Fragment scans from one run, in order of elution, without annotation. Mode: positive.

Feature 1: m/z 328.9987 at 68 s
strong (>30%): 249.0412
medium (5-30%): 98.9838
weak (<5%): 205.0148 265.1185 311.1239

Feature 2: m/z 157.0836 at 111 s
strong (>30%): 157.0839
weak (<5%): 97.0275 97.0640 111.0545 111.0796 129.0533 129.0694 130.0643 133.0488 139.0381 139.0747 139.1113 140.0158 142.0770

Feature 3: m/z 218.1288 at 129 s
strong (>30%): 56.0491 97.0755 158.1170 187.0860 218.1299
medium (5-30%): 99.0911 125.0704 146.0597 159.0912
weak (<5%): 58.0648 70.0647 118.0647 119.0596 140.1063 161.0704 163.0863 177.1016 182.1172 203.1042

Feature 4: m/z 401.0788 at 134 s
strong (>30%): 321.1212 401.0778
medium (5-30%): 277.0952 322.1245

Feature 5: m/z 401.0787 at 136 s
strong (>30%): 321.1209 401.0775
medium (5-30%): 277.0949 322.1242

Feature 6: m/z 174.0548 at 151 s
strong (>30%): 146.0595 174.0544

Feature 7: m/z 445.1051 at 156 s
strong (>30%): 365.1476 445.1042
medium (5-30%): 366.1509
weak (<5%): 277.0954 321.1216

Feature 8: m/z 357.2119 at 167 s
strong (>30%): 115.0754 200.1038
medium (5-30%): 51.9102 58.0728 61.9940 111.9575 152.8466 173.1461 212.1043

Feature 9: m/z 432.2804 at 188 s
strong (>30%): 432.1635 432.2181
medium (5-30%): 431.0666 432.0725

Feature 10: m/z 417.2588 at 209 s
strong (>30%): 84.0804 89.0592 101.0591 115.0747 130.0858 133.0854 134.0886 399.1157 399.1556
medium (5-30%): 90.0627 373.1788

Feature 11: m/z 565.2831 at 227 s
strong (>30%): 565.2809

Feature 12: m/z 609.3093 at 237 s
strong (>30%): 609.3069
weak (<5%): 609.3918 609.4293

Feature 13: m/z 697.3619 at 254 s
strong (>30%): 697.3587
weak (<5%): 697.4617 697.5084

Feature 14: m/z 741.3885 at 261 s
strong (>30%): 741.3853

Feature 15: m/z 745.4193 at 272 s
strong (>30%): 745.4167
weak (<5%): 745.5305 745.5836

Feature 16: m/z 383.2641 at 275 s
strong (>30%): 383.2589
medium (5-30%): 113.0698 115.0743
weak (<5%): 68.8821 101.8683 133.0851 134.0502 194.8924 224.9399 279.7165 347.9171 365.2078 369.9329

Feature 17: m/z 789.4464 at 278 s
strong (>30%): 789.4415
weak (<5%): 789.5654

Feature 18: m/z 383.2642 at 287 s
strong (>30%): 383.2596
medium (5-30%): 79.9582 146.1756 348.1337

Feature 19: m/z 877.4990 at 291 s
strong (>30%): 877.4940

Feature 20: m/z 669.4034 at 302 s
strong (>30%): 669.4006

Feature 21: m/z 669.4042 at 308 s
strong (>30%): 669.4007

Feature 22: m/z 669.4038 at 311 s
strong (>30%): 669.4007

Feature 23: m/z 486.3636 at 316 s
strong (>30%): 59.0493 101.0596 115.0747 117.0546 117.0908 131.0699 133.0854 142.0862 146.0925 158.1168 173.1179 468.2876

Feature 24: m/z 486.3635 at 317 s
strong (>30%): 101.0593 115.0748 117.0544 131.0705 133.0855 146.0919 158.1174 295.1297 300.1791 468.2893

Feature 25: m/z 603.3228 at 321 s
strong (>30%): 54.0467 65.0111 70.0649 84.1127 89.8734 115.0754 130.0860 157.8262 173.8765 177.9991 247.1447 272.1504 362.6754 366.2491 381.2705 444.1800 455.1042 469.3231 470.0613 479.2422 504.0261 515.3456

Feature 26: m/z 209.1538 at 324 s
strong (>30%): 165.1269 209.1511
medium (5-30%): 121.1008 133.1008 149.0593 149.0958 149.1320 151.1113 191.1062 191.1424
weak (<5%): 95.0866 107.0865 109.1007 135.0798 135.1164 147.1165 153.0906 163.1114 163.1476 167.0701 173.1320 177.1016

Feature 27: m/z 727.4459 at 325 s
strong (>30%): 727.4422
weak (<5%): 479.2526

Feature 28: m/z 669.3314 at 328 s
strong (>30%): 669.3219
weak (<5%): 299.2354 316.2612 344.2574 362.2661 363.2702

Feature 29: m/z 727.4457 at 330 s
strong (>30%): 727.4431

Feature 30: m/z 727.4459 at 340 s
strong (>30%): 727.4421

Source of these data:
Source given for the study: environmental samples
Acquired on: LTQ Orbitrap Elite
Run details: material: seawater or river water, PPL solid-phase extract
Study: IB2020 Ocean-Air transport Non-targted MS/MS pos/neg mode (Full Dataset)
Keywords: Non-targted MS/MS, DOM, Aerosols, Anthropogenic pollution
